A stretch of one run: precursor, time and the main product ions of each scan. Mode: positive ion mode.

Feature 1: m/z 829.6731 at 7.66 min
x=115.1100 y=24; x=173.1537 y=100; x=174.1556 y=18; x=231.1957 y=47; x=289.2405 y=24; x=339.2883 y=20; x=340.2902 y=20; x=347.2760 y=19; x=414.2913 y=18; x=419.2444 y=50

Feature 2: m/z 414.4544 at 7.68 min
x=107.0701 y=44; x=187.0254 y=14; x=317.3060 y=60; x=318.3076 y=12; x=396.4214 y=100; x=397.4219 y=23; x=398.4299 y=11; x=411.3625 y=13; x=412.3092 y=14; x=412.3613 y=11

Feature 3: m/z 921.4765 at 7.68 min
x=321.9265 y=46; x=341.9389 y=23; x=433.9464 y=29; x=453.9484 y=23; x=543.9548 y=25; x=545.9604 y=23; x=565.9630 y=55; x=677.9730 y=100; x=789.9929 y=96; x=790.9877 y=41

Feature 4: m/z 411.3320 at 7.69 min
x=95.0855 y=17; x=107.0705 y=46; x=152.1099 y=16; x=173.0955 y=17; x=187.0235 y=34; x=231.2059 y=14; x=244.1672 y=14; x=317.3057 y=65; x=396.4205 y=100; x=397.2646 y=22

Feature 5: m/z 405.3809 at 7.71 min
x=95.0836 y=8; x=133.0855 y=79; x=137.1311 y=8; x=151.0961 y=15; x=177.1142 y=18; x=195.1228 y=100; x=196.1291 y=12; x=299.2909 y=13; x=356.2722 y=8; x=365.2063 y=9

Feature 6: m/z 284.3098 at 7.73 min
x=125.0983 y=36; x=138.1340 y=36; x=139.1477 y=36; x=143.1053 y=52; x=149.1300 y=43; x=163.1468 y=46; x=171.1444 y=39; x=247.2388 y=100; x=265.2541 y=48; x=268.2671 y=35

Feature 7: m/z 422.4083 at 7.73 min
x=133.0858 y=17; x=155.1776 y=8; x=177.1097 y=10; x=195.1220 y=75; x=196.1243 y=9; x=211.2406 y=7; x=339.2875 y=9; x=340.2888 y=9; x=405.3571 y=100; x=406.3612 y=29

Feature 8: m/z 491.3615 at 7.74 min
x=108.0838 y=75; x=119.0882 y=38; x=124.1218 y=43; x=199.1297 y=77; x=221.1334 y=100; x=353.2092 y=57; x=362.2261 y=98; x=379.2213 y=40; x=379.7287 y=38; x=423.3076 y=38

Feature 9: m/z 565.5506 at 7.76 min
x=123.1182 y=14; x=171.1412 y=11; x=199.1665 y=11; x=247.2428 y=16; x=248.2419 y=17; x=265.2517 y=100; x=266.2548 y=30; x=283.2637 y=77; x=284.2711 y=15; x=309.2791 y=19

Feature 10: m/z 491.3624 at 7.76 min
x=124.0846 y=76; x=133.0855 y=74; x=221.1362 y=93; x=254.1439 y=64; x=265.1612 y=100; x=357.3296 y=76; x=449.3658 y=67; x=483.3657 y=76; x=485.3422 y=86; x=485.8405 y=69

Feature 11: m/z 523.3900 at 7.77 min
x=112.0887 y=28; x=119.0860 y=42; x=309.2769 y=36; x=310.2798 y=37; x=485.2543 y=42; x=489.3507 y=28; x=507.4362 y=45; x=508.4380 y=34; x=521.2183 y=32; x=521.3413 y=100

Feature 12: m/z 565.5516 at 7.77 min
x=107.0857 y=14; x=121.1041 y=15; x=185.1577 y=13; x=213.1879 y=12; x=247.2419 y=23; x=265.2514 y=100; x=283.2619 y=46; x=284.2724 y=15; x=309.2790 y=16; x=547.5181 y=13

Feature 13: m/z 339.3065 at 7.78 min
x=105.0326 y=5; x=125.1449 y=5; x=165.9974 y=5; x=169.1217 y=5; x=229.0555 y=5; x=243.1182 y=4; x=337.1039 y=100

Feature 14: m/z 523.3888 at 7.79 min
x=96.0885 y=31; x=237.1843 y=30; x=285.2758 y=43; x=372.2766 y=36; x=391.2907 y=30; x=479.3949 y=46; x=480.3894 y=39; x=507.4212 y=37; x=521.2079 y=47; x=521.3456 y=100

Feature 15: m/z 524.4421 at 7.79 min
x=109.0678 y=54; x=208.9191 y=44; x=283.1755 y=50; x=315.2902 y=57; x=479.3928 y=100; x=507.3970 y=54; x=508.4359 y=54; x=518.9730 y=48; x=521.3494 y=74; x=522.3430 y=67

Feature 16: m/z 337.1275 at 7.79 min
x=140.9947 y=70; x=141.1577 y=61; x=255.1106 y=70; x=263.0853 y=58; x=265.1791 y=64; x=295.2542 y=100; x=319.3072 y=64

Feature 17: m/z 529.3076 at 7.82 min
x=123.0476 y=62; x=142.9396 y=95; x=221.1333 y=67; x=265.1597 y=62; x=450.4238 y=88; x=511.4503 y=70; x=517.8821 y=67; x=518.3846 y=90; x=520.3625 y=72; x=527.3521 y=100

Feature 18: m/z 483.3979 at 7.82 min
x=141.1146 y=13; x=171.0965 y=10; x=227.1321 y=21; x=239.1457 y=12; x=339.2849 y=10; x=435.3628 y=16; x=480.3447 y=11; x=480.3916 y=19; x=481.2988 y=10; x=481.3622 y=100

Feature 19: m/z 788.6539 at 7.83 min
x=133.0851 y=45; x=177.1097 y=34; x=221.1372 y=44; x=247.0930 y=31; x=313.3191 y=38; x=353.2111 y=33; x=357.3399 y=27; x=771.5879 y=69; x=772.5870 y=100; x=773.5894 y=41

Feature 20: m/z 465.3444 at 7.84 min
x=223.0601 y=7; x=226.0444 y=7; x=275.2643 y=7; x=288.7079 y=6; x=371.2339 y=8; x=383.3125 y=100; x=384.3141 y=22; x=385.3191 y=8; x=426.4015 y=6; x=463.3293 y=7

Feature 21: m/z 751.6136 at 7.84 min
x=117.0881 y=12; x=145.1276 y=8; x=173.1537 y=22; x=175.1321 y=11; x=231.1968 y=10; x=445.3193 y=10; x=480.2451 y=11; x=743.0618 y=11; x=749.4490 y=8; x=749.5359 y=100

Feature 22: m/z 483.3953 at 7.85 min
x=141.1135 y=29; x=195.1229 y=34; x=267.1805 y=30; x=383.3132 y=36; x=384.3167 y=23; x=401.2937 y=27; x=435.3653 y=27; x=480.3883 y=25; x=481.3637 y=100; x=481.8084 y=20

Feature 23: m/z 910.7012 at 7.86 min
x=173.1522 y=19; x=378.3538 y=45; x=419.2432 y=22; x=485.2519 y=48; x=487.2551 y=16; x=905.6884 y=24; x=906.6960 y=100; x=907.7047 y=62; x=908.7107 y=17; x=908.9666 y=16

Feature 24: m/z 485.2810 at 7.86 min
x=155.0987 y=53; x=177.1232 y=55; x=195.1197 y=60; x=195.1421 y=60; x=272.9996 y=55; x=318.2033 y=57; x=406.3889 y=100; x=407.4005 y=55; x=482.3699 y=62; x=483.3789 y=91

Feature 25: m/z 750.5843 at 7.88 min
x=115.1114 y=36; x=173.1535 y=100; x=231.1961 y=72; x=233.1756 y=41; x=269.7184 y=72; x=272.1969 y=36; x=328.2552 y=50; x=744.0693 y=46; x=746.5871 y=80; x=747.5939 y=72

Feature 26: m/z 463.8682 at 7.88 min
x=173.1545 y=5; x=214.1549 y=6; x=231.1929 y=6; x=383.3130 y=100; x=384.3155 y=15; x=385.3161 y=7; x=453.3469 y=7; x=455.3284 y=9; x=455.8317 y=7; x=456.3348 y=6

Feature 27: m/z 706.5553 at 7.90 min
x=177.1119 y=18; x=358.3453 y=20; x=365.1371 y=94; x=366.1370 y=20; x=485.2696 y=21; x=685.5308 y=33; x=687.5420 y=18; x=702.5632 y=100; x=703.5622 y=83; x=704.5579 y=37

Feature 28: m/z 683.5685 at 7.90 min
x=117.0923 y=31; x=133.0844 y=94; x=177.1102 y=77; x=221.1368 y=42; x=265.1591 y=33; x=269.2891 y=36; x=313.3069 y=66; x=353.2202 y=35; x=358.3342 y=26; x=459.2757 y=100

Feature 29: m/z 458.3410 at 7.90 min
x=115.1131 y=7; x=133.0851 y=4; x=151.0963 y=24; x=173.1491 y=6; x=269.7213 y=4; x=299.2908 y=10; x=361.3298 y=100; x=362.3333 y=22; x=378.3682 y=6; x=379.3669 y=4

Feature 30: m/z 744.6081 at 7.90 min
x=173.1533 y=100; x=214.1536 y=43; x=231.1933 y=74; x=233.1780 y=39; x=243.1779 y=32; x=261.7069 y=32; x=269.7197 y=29; x=289.2377 y=29; x=327.7620 y=31; x=727.5462 y=46

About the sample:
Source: Homo sapiens
Mass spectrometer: maXis
Preparation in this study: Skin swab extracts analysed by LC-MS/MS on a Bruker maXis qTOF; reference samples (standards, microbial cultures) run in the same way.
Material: skin swab
Title: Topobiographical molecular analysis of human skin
